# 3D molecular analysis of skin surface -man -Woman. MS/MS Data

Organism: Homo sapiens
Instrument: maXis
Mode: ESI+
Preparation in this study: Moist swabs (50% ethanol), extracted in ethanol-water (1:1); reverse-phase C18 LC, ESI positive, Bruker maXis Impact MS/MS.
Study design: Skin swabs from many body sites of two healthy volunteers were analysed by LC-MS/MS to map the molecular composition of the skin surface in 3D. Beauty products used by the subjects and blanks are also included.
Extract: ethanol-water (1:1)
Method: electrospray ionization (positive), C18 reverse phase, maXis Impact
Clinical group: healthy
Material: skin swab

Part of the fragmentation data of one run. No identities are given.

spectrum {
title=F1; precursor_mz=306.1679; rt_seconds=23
Mass;I(rel)
102.0535;165
132.1033;466
147.0752;685
175.0699;749
183.0234;162
219.1334;999
220.1326;265
229.1214;175
231.0651;162
288.1478;293
}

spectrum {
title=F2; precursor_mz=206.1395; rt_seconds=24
Mass;I(rel)
125.9879;302
129.1052;263
130.0522;214
171.1394;214
186.1191;234
186.9618;258
188.1310;244
192.1071;249
204.0517;258
206.1388;999
}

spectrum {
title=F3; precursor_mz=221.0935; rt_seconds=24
Mass;I(rel)
103.0498;254
106.0759;259
132.0456;509
132.1021;409
173.1302;322
175.0907;445
176.1176;999
177.1160;250
185.0509;259
219.1352;613
}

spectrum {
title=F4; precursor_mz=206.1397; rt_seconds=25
Mass;I(rel)
102.0542;430
132.0501;415
144.0496;438
144.9828;353
149.0851;515
150.0685;377
170.1204;369
189.1284;415
198.1056;346
206.1384;999
}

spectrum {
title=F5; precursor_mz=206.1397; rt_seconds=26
Mass;I(rel)
93.8832;185
124.1671;236
128.9537;177
153.0526;173
162.0720;215
170.1229;207
171.1003;185
180.0416;202
188.1254;400
206.1382;999
}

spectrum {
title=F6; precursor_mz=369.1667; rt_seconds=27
Mass;I(rel)
105.0697;392
120.0798;999
145.0763;518
166.0843;464
166.1720;437
188.0763;446
199.0789;455
206.1378;490
296.0355;571
325.0126;410
}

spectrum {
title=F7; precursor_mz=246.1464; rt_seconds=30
Mass;I(rel)
98.0275;720
116.9332;999
132.1027;793
164.0648;617
177.0182;646
201.1396;691
224.0701;749
228.0347;749
228.9612;749
230.1210;793
}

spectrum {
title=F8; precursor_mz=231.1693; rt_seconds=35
Mass;I(rel)
118.0852;430
132.0982;447
178.1162;479
188.1364;617
203.9749;471
209.0598;430
215.0033;447
229.0426;585
229.1153;999
229.1537;755
}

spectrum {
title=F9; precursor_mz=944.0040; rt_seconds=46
Mass;I(rel)
188.0681;440
537.8694;288
565.1617;144
752.9512;288
763.5056;392
785.8556;200
795.8737;304
810.8894;200
926.7504;144
944.0130;999
}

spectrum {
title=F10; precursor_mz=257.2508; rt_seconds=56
Mass;I(rel)
100.0277;613
122.9947;999
142.9353;701
143.1030;701
159.0161;788
195.1058;859
195.9156;543
219.2080;753
223.0582;719
240.2048;648
}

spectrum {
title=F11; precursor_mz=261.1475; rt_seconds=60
Mass;I(rel)
130.0492;306
130.0907;255
131.0572;234
132.1001;999
134.1049;217
171.1159;221
198.1138;472
215.0149;217
220.0872;230
244.1195;349
}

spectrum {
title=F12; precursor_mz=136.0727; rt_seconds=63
Mass;I(rel)
98.9003;474
101.0733;897
104.0278;999
115.0170;812
115.9731;863
134.1255;711
}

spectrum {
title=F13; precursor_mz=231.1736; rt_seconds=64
Mass;I(rel)
116.0669;537
184.1152;424
187.9751;434
190.9651;434
207.9704;453
209.0682;462
213.0610;453
214.0528;462
229.1175;641
229.2160;999
}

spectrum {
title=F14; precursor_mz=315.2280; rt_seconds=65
Mass;I(rel)
97.9624;772
98.9775;999
133.1064;726
143.1077;711
153.1239;620
187.9997;605
216.1338;863
223.0403;666
271.9832;666
279.2419;711
}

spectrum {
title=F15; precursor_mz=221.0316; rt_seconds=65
Mass;I(rel)
102.0501;770
107.0124;853
111.0311;937
135.1693;645
138.9999;895
143.1030;687
154.0340;916
163.0262;999
201.0943;812
203.0860;708
}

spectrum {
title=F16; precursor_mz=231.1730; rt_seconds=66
Mass;I(rel)
118.0921;230
148.1001;210
183.1073;283
184.9966;218
185.9587;222
189.1260;222
229.0831;329
229.1182;742
229.1510;234
231.1699;999
}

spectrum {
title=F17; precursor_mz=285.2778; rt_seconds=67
Mass;I(rel)
121.1037;560
150.9376;742
178.9643;439
192.9905;999
193.9954;772
199.2135;257
215.0322;605
243.2277;348
265.2447;590
283.2636;469
}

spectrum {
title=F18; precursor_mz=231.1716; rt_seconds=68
Mass;I(rel)
144.9590;305
146.0415;239
183.1101;433
190.9673;274
192.9743;239
211.1078;389
229.0194;318
229.1166;999
229.1584;323
231.1708;769
}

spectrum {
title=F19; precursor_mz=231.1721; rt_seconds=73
Mass;I(rel)
132.0993;690
135.9479;571
138.0162;535
179.9881;714
183.1100;737
211.0923;642
211.2060;594
229.0815;583
229.1052;999
229.1395;583
}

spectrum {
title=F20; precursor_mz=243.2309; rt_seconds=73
Mass;I(rel)
181.0876;380
183.0973;999
193.0625;349
207.0617;364
207.1304;410
210.1084;294
216.0022;356
228.1608;325
237.1088;410
241.2052;356
}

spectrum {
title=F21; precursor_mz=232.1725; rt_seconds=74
Mass;I(rel)
100.9654;606
102.9306;438
132.1072;528
133.0995;999
144.9924;483
162.9628;988
189.0409;662
190.9608;505
230.0254;640
230.1522;572
}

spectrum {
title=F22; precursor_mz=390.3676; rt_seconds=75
Mass;I(rel)
80.0738;204
149.0244;125
165.1013;999
225.1049;102
299.0426;184
301.0316;188
302.2137;157
309.8870;153
331.1440;110
388.1415;114
}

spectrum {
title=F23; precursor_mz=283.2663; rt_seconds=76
Mass;I(rel)
175.0300;456
177.1691;717
178.1665;489
179.9962;478
190.9832;489
192.9796;500
219.0932;456
236.9955;521
245.2307;999
247.2450;467
}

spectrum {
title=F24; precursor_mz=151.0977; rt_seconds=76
Mass;I(rel)
110.0060;999
123.0078;443
130.9546;227
131.0868;360
135.1023;350
136.0709;566
}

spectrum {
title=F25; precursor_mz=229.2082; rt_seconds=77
Mass;I(rel)
95.0495;462
135.0098;471
148.0615;518
151.0453;443
157.9914;462
183.1124;528
185.9806;443
201.0606;443
205.9922;443
227.1280;999
}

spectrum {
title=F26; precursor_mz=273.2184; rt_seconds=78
Mass;I(rel)
98.9875;446
133.0285;468
135.0815;500
199.9700;468
208.1429;574
221.0329;510
230.9505;446
235.1030;478
253.2170;446
271.2627;999
}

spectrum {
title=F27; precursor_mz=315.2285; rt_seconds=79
Mass;I(rel)
123.0962;539
195.9074;723
222.0342;471
228.0889;539
258.2166;471
262.2263;402
270.1127;735
275.0181;402
313.0659;459
315.2252;999
}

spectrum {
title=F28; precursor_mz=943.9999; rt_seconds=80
Mass;I(rel)
149.9466;353
302.8611;315
400.8574;270
519.9874;315
626.3408;315
680.0050;270
746.6948;360
755.3884;285
786.9659;278
943.9891;999
}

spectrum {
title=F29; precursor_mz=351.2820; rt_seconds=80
Mass;I(rel)
218.1692;520
234.9595;506
261.0127;657
267.1313;424
291.1931;684
293.1321;671
296.0252;561
312.9988;424
331.3180;493
349.2575;999
}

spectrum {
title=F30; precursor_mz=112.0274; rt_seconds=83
Mass;I(rel)
89.5060;734
98.5088;918
104.8902;999
106.6833;550
112.0252;999
}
